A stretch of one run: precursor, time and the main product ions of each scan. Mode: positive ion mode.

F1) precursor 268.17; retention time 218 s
[130.0657,5]
[120.0525,29]
[119.0496,23]
[116.9946,2]
[98.9839,100]
[92.0572,12]
[91.0543,11]
[69.0335,2]
[65.0387,4]

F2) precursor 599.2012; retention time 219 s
[553.1835,6]
[383.1215,25]
[380.1510,12]
[377.1530,13]
[365.1083,19]
[261.1013,22]
[235.0970,31]
[207.0916,37]
[206.0834,6]
[205.0772,20]
[193.0638,10]
[192.0803,100]
[191.0713,28]
[190.0659,57]
[180.0816,22]
[179.0863,10]
[178.0789,32]
[171.0690,14]
[168.0577,6]
[165.0707,50]
[153.0705,6]
[152.0623,23]

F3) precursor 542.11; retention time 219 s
[429.0303,41]
[419.0919,5]
[401.0226,100]
[386.0108,45]
[383.0143,5]
[365.0426,20]
[350.0380,5]
[310.0379,13]
[295.0308,28]
[281.0121,18]
[214.0667,4]
[207.0914,44]
[206.0834,15]
[205.0766,37]
[192.0808,56]
[191.0718,6]
[190.0655,16]
[180.0815,30]
[178.0790,5]
[165.0706,33]
[152.0624,13]
[62.9294,19]

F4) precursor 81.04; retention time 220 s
[54.0343,100]
[53.9978,44]

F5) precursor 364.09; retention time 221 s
[364.0951,25]
[318.0555,13]
[288.0805,14]
[260.0757,4]
[260.0472,100]
[232.0522,23]
[224.0707,4]
[214.0429,8]
[204.0585,7]
[197.0845,7]
[196.0749,47]
[187.0312,11]
[181.0896,7]
[178.0655,3]
[168.0805,7]
[167.0735,12]
[154.0650,8]
[153.0705,3]
[152.0624,11]
[141.0704,8]
[128.0617,3]
[103.0546,4]

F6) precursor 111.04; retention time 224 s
[83.0600,12]
[69.0700,100]
[55.0547,36]
[53.0027,21]

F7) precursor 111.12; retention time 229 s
[83.0600,8]
[69.0700,100]
[55.0543,29]
[53.0023,11]

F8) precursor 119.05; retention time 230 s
[119.0497,41]
[91.0543,100]
[65.0388,32]
[52.9774,3]

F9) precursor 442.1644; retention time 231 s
[378.1408,16]
[340.1643,7]
[236.1012,19]
[235.0963,11]
[208.0956,100]
[207.0915,71]
[206.0800,34]
[205.0764,21]
[193.0857,13]
[193.0684,7]
[192.0831,10]
[192.0676,6]
[191.0689,28]
[190.0656,13]
[181.0851,27]
[180.0814,23]
[170.0669,6]
[166.0735,14]
[165.0708,12]
[154.0739,6]
[153.0654,16]
[152.0622,19]

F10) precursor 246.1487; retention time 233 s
[246.1489,17]
[204.1021,14]
[200.1642,2]
[186.0912,20]
[171.1008,3]
[158.0965,6]
[146.0604,24]
[143.0732,2]
[113.0590,3]
[111.0809,3]
[111.0442,100]
[97.0648,2]
[94.0649,33]
[86.0960,2]
[83.0485,3]
[53.0389,3]

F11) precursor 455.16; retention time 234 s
[235.0995,55]
[223.0872,11]
[207.0913,100]
[206.0830,17]
[205.0764,43]
[196.0754,5]
[192.0656,14]
[191.0742,9]
[190.0659,40]
[180.0811,41]
[179.0726,7]
[178.0791,14]
[178.0655,10]
[169.0636,11]
[167.0743,4]
[165.0710,13]
[164.0496,5]
[163.0537,10]
[153.0699,16]
[152.0619,34]
[145.0162,5]
[140.0493,8]

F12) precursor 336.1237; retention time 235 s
[336.1241,100]
[318.0552,15]
[286.0557,4]
[286.0272,74]
[258.0311,38]
[230.0363,33]
[167.0722,12]
[166.0650,4]
[165.0909,6]
[152.0321,4]
[140.0618,5]
[139.0548,13]
[126.0460,5]
[81.0696,4]
[62.9075,3]
[59.9517,3]

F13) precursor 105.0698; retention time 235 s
[105.0703,100]
[103.0546,34]
[79.0538,45]
[64.0156,7]
[53.0389,14]

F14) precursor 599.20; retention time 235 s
[553.1833,7]
[383.1212,38]
[380.1509,19]
[377.1529,28]
[365.1112,18]
[261.1049,28]
[235.0965,25]
[207.0917,59]
[206.0833,10]
[205.0769,19]
[193.0663,8]
[192.0801,100]
[191.0733,31]
[190.0661,63]
[180.0814,29]
[178.0790,38]
[171.0690,21]
[168.0577,9]
[165.0706,71]
[163.0537,7]
[153.0704,10]
[152.0623,29]

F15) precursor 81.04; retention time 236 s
[54.0343,100]
[53.9978,43]

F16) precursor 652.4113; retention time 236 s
[177.1118,21]
[175.0967,4]
[133.0857,71]
[131.0704,4]
[130.0868,5]
[110.9444,2]
[107.0699,4]
[89.0597,100]
[87.0441,12]
[67.9130,2]

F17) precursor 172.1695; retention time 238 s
[172.1694,100]
[130.1588,13]
[116.1068,20]
[107.0132,1]
[103.8811,1]
[74.0964,1]
[60.0445,18]
[57.0702,10]
[53.0023,3]

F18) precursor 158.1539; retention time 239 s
[158.1531,100]
[102.0911,37]
[57.0702,22]
[53.0023,3]

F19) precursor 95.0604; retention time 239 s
[95.0599,13]
[67.0544,2]
[67.0289,2]
[54.0343,77]
[53.9978,100]

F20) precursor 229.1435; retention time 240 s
[229.1402,24]
[211.1325,5]
[171.1030,16]
[151.0748,6]
[141.0910,15]
[113.0601,32]
[111.0808,45]
[95.0856,15]
[93.0700,15]
[85.0643,4]
[83.0851,18]
[83.0492,100]
[81.0696,5]
[72.9094,3]
[67.0544,7]
[65.9760,3]
[57.0337,3]
[55.0544,38]
[53.0389,5]

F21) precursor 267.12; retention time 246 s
[137.0594,2]
[121.0647,3]
[119.0497,34]
[116.9943,4]
[98.9840,100]
[93.0700,4]
[91.0543,19]
[69.0336,5]
[65.0387,4]
[57.0700,2]

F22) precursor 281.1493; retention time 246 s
[281.1501,4]
[253.1550,16]
[239.1376,23]
[211.1441,5]
[197.1287,7]
[176.1072,22]
[175.1231,4]
[148.1123,26]
[134.0962,100]
[133.0888,4]
[118.0653,4]
[106.0651,4]
[94.0649,4]
[91.0543,4]
[84.0810,22]
[82.0653,5]
[80.0491,7]
[67.0544,4]

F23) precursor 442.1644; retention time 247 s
[378.1334,23]
[340.1645,8]
[236.1010,17]
[235.0962,16]
[208.0954,100]
[207.0916,76]
[206.0800,46]
[205.0764,26]
[193.0842,9]
[193.0715,8]
[192.0828,13]
[191.0690,29]
[190.0652,18]
[181.0845,30]
[180.0811,27]
[179.0704,9]
[169.0644,8]
[166.0731,12]
[165.0709,11]
[154.0741,8]
[153.0657,19]
[152.0620,18]

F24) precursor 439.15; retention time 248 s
[375.1395,10]
[339.1606,5]
[235.0966,25]
[207.0916,100]
[206.0835,16]
[205.0768,31]
[196.0757,5]
[192.0802,13]
[192.0676,10]
[191.0722,6]
[190.0661,26]
[180.0814,31]
[179.0726,5]
[178.0790,7]
[178.0655,6]
[169.0644,7]
[169.0518,4]
[165.0708,13]
[163.0538,6]
[153.0705,10]
[152.0624,23]
[140.0495,4]

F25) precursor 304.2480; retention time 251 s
[199.1688,14]
[130.0502,4]
[111.1165,100]
[91.0543,3]
[84.0444,4]
[83.0851,4]
[81.0696,4]
[69.0701,75]
[67.0544,4]
[55.0544,14]
[53.0023,5]

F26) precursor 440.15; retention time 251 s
[376.1402,13]
[236.1012,43]
[235.0994,25]
[208.0956,100]
[207.0915,82]
[206.0800,45]
[205.0760,26]
[193.0840,8]
[193.0691,14]
[192.0801,9]
[191.0688,40]
[190.0658,27]
[181.0848,33]
[180.0810,32]
[179.0831,13]
[178.0774,10]
[166.0734,9]
[165.0708,11]
[164.0586,8]
[154.0742,13]
[153.0656,28]
[152.0623,28]

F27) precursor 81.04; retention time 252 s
[79.0545,2]
[54.0343,100]
[53.9978,44]

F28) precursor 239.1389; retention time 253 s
[239.1381,13]
[197.1290,20]
[193.1347,6]
[134.0964,100]
[132.0810,2]
[130.0868,2]
[119.0730,5]
[118.0653,3]
[106.0650,3]
[84.0810,24]
[82.0653,3]
[80.0491,9]
[68.0496,2]
[67.0545,5]
[56.0498,3]

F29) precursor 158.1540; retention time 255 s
[158.1531,100]
[145.0195,1]
[102.0910,33]
[100.0764,1]
[98.0961,6]
[71.0128,1]
[59.0494,6]
[57.0702,14]
[53.0027,3]

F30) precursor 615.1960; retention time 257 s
[393.1510,9]
[383.1204,30]
[378.1341,13]
[377.1235,9]
[375.1384,11]
[365.1105,25]
[261.1008,27]
[235.0963,20]
[207.0912,43]
[206.0828,11]
[205.0769,24]
[193.0663,11]
[192.0803,100]
[191.0737,44]
[190.0659,70]
[180.0811,26]
[179.0871,11]
[178.0786,33]
[165.0706,73]
[163.0534,9]
[153.0702,13]
[152.0621,30]

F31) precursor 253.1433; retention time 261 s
[235.1336,100]
[217.1232,30]
[212.1282,12]
[207.1397,27]
[207.0916,20]
[189.1277,28]
[175.1121,25]
[148.1126,22]
[137.0594,24]
[135.0812,29]
[117.0702,26]
[109.0645,18]
[105.0701,36]
[93.0700,29]
[91.0544,37]
[84.0444,20]
[81.0700,35]
[79.0540,41]
[69.0699,58]
[67.0544,25]
[55.0547,23]
[55.0179,19]

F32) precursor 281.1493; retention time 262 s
[281.1501,5]
[253.1550,56]
[239.1407,25]
[211.1441,15]
[197.1292,7]
[193.1351,5]
[176.1072,29]
[175.1225,19]
[148.1123,100]
[134.0962,89]
[133.0885,8]
[132.0810,5]
[120.0812,7]
[118.0653,4]
[106.0651,5]
[94.0648,9]
[91.0543,4]
[84.0809,38]
[82.0652,11]
[80.0497,6]
[67.0544,8]
[56.0498,5]

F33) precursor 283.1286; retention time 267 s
[220.0968,3]
[178.1216,6]
[178.0857,14]
[154.0868,11]
[147.0764,8]
[137.0594,40]
[130.0502,39]
[129.0655,7]
[122.0959,4]
[109.0645,100]
[95.0495,3]
[94.0416,6]
[91.0543,3]
[84.0811,14]
[84.0445,44]
[83.0602,5]
[81.0696,4]
[79.0545,6]
[68.9970,3]
[67.0545,4]
[57.0337,3]
[56.0500,6]

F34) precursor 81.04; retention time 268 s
[79.0538,2]
[54.0343,100]
[53.9979,38]

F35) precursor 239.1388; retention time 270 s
[239.1374,26]
[197.1288,23]
[193.1349,16]
[191.8784,7]
[165.1393,3]
[134.0963,100]
[130.0854,3]
[119.0720,3]
[118.0653,2]
[110.0597,3]
[109.1012,2]
[106.0651,4]
[95.0856,4]
[91.0543,5]
[84.0810,21]
[82.0653,5]
[80.0491,11]
[79.0545,4]
[69.0699,6]
[67.0545,7]
[56.0498,2]
[55.0547,2]

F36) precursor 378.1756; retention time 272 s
[189.8824,2]
[185.1169,30]
[185.0815,2]
[167.1067,100]
[149.0971,9]
[139.1122,19]
[131.0860,2]
[121.1013,14]
[107.0854,10]
[105.0702,4]
[97.1010,8]
[97.0648,2]
[95.0855,17]
[93.0699,16]
[91.0543,9]
[85.0286,4]
[81.0695,11]
[79.0545,12]
[69.0699,16]
[67.0544,7]
[55.0547,12]
[55.0179,4]

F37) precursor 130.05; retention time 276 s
[130.0502,45]
[84.0446,100]
[56.0499,11]

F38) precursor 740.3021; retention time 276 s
[476.1945,100]
[300.1578,24]
[243.1008,4]
[225.0920,3]
[215.1073,7]
[199.0756,4]
[193.0636,3]
[187.0751,2]
[183.0799,4]
[181.0643,4]
[171.0796,2]
[165.0689,11]
[161.0600,3]
[155.0859,3]
[153.0705,5]
[152.0624,3]
[128.0618,2]
[115.0543,2]
[85.0281,4]
[73.0285,4]
[71.0125,4]
[58.0654,6]

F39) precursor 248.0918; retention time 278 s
[231.1406,3]
[137.0790,4]
[136.0757,3]
[130.0504,90]
[102.0549,14]
[92.0572,4]
[91.0546,75]
[84.0446,100]
[69.0702,4]
[65.0389,6]
[56.0500,10]

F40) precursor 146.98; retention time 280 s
[146.9805,11]
[130.0506,6]
[123.9649,90]
[105.9540,4]
[84.0444,16]
[82.9380,2]
[64.9274,100]

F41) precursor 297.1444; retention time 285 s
[297.1420,92]
[279.1356,15]
[255.1343,34]
[239.1379,22]
[237.1229,27]
[192.1025,45]
[191.1169,14]
[175.1231,28]
[150.0915,31]
[148.1126,27]
[146.0973,16]
[134.0964,68]
[126.0555,21]
[123.0795,12]
[122.0601,22]
[100.0755,13]
[94.0648,20]
[84.0811,100]
[82.0653,29]
[80.0491,18]
[67.0546,24]
[56.0498,11]

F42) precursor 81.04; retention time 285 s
[54.0343,100]
[53.9978,30]

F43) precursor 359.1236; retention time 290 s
[180.0653,14]
[152.0713,4]
[116.0534,2]
[105.0335,100]
[95.0487,5]
[77.0385,2]
[53.0390,17]
[51.0232,4]

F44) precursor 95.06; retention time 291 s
[95.0600,17]
[68.0497,2]
[54.0343,67]
[53.9978,100]

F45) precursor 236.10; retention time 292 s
[212.8981,56]
[189.8800,100]
[171.8696,5]
[64.9275,25]
[62.9295,24]

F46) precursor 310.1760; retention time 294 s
[265.1163,12]
[248.0910,7]
[247.1073,5]
[219.1152,2]
[147.0767,11]
[136.0755,14]
[130.0502,100]
[129.0655,13]
[101.0712,3]
[91.0544,45]
[85.0286,3]
[84.0445,71]
[83.0602,7]
[65.0387,2]
[56.0498,3]

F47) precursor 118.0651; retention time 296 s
[118.0654,100]
[95.0496,21]
[58.0652,38]
[53.0391,89]
[51.0232,22]

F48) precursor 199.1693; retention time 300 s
[158.1550,14]
[158.0268,3]
[157.0964,3]
[153.1028,3]
[143.0976,2]
[140.0713,13]
[138.0786,2]
[111.1164,61]
[83.0858,3]
[83.0492,5]
[74.0964,4]
[72.0805,2]
[70.0649,3]
[69.0701,100]
[55.0548,17]
[53.0027,8]

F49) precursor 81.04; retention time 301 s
[54.0343,100]
[53.9978,42]

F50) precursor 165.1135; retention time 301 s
[165.1131,24]
[148.0866,57]
[124.0866,53]
[107.0603,100]
[101.0790,3]
[83.0607,9]
[66.0340,30]

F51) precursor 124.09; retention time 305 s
[124.0867,100]
[96.0443,4]
[83.0601,16]
[82.9446,19]

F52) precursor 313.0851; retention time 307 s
[271.0730,18]
[254.0482,3]
[253.0640,4]
[225.0697,8]
[208.0442,72]
[194.0266,6]
[182.0263,17]
[181.0734,2]
[166.0322,62]
[162.0219,2]
[149.0057,23]
[140.0161,100]
[138.0371,3]
[133.0519,13]
[130.0502,3]
[121.0104,16]
[112.0218,8]
[109.0526,2]
[108.0443,4]
[96.0442,36]
[85.0286,2]
[84.0444,2]

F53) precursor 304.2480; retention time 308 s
[199.1688,13]
[111.1165,100]
[83.0858,3]
[69.0701,68]
[55.0545,11]
[53.0024,7]

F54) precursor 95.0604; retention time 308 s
[95.0600,16]
[54.0343,76]
[53.9978,100]

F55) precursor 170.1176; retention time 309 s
[170.1180,100]
[152.1070,5]
[142.0658,1]
[135.0796,4]
[124.0750,1]
[124.0396,1]
[117.0691,1]
[115.0544,13]
[110.0960,6]
[109.1017,6]
[107.0858,6]
[95.0856,1]
[95.0495,1]
[95.0126,4]
[93.0702,27]
[91.0544,13]
[81.0696,3]
[79.0540,6]
[67.0545,8]
[60.0445,5]
[55.0543,1]
[53.0389,3]

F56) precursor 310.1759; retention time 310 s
[265.1165,12]
[248.0897,6]
[247.1071,5]
[219.1121,2]
[147.0770,11]
[136.0757,13]
[130.0502,100]
[129.0655,13]
[101.0714,3]
[91.0544,44]
[85.0287,3]
[84.0445,69]
[83.0601,6]
[65.0387,2]
[56.0499,4]

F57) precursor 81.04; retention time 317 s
[54.0343,100]
[53.9979,33]

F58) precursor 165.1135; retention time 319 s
[165.1126,33]
[148.0867,59]
[124.0866,55]
[107.0603,100]
[101.0791,2]
[83.0607,8]
[79.0545,2]
[66.0340,37]

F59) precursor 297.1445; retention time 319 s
[297.1461,100]
[279.1355,8]
[255.1347,32]
[251.1392,8]
[239.1378,19]
[237.1233,21]
[219.1121,10]
[192.1018,39]
[175.1231,22]
[169.1332,8]
[150.0916,11]
[148.1126,8]
[134.0962,64]
[130.0868,11]
[128.0699,8]
[126.0554,28]
[100.0764,7]
[84.0810,95]
[82.0653,21]
[80.0498,18]
[70.0649,9]
[67.0544,28]

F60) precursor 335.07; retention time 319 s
[335.0688,100]
[293.0557,13]
[255.0535,3]
[248.0352,15]
[247.0526,17]
[207.0916,18]
[206.0243,34]
[204.0087,5]
[192.0625,3]
[155.1114,3]
[152.0321,25]
[60.0015,2]

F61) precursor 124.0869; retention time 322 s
[124.0866,100]
[118.9513,3]
[110.9533,3]
[96.0443,7]
[83.0600,13]
[82.9445,12]

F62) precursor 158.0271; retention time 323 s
[158.0267,100]
[140.0712,1]
[140.0164,4]
[113.0294,61]
[112.0218,24]
[98.0602,5]
[85.0109,3]
[83.0493,7]
[80.0491,1]
[72.0027,2]
[70.9949,5]
[70.0649,2]
[55.0544,4]

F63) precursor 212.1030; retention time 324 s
[194.0929,6]
[170.0925,20]
[168.0700,2]
[166.0973,26]
[124.0867,100]
[123.0107,8]
[109.0763,24]
[97.0756,7]
[96.0684,8]
[95.0600,3]
[90.0912,4]
[88.0753,3]
[83.0607,21]
[81.0447,3]
[72.0805,7]
[70.0649,3]
[68.0497,5]
[58.0655,10]
[56.0499,7]

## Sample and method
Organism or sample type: Homo sapiens
Mass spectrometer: Q Exactive
Material: urine
Extract: chloroform/methanol/water (1:3:1)
Method: pHILIC, Q Exactive, positive mode MS/MS
Smoking: NonSmoker
Clinical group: resistant hypertension patients
Data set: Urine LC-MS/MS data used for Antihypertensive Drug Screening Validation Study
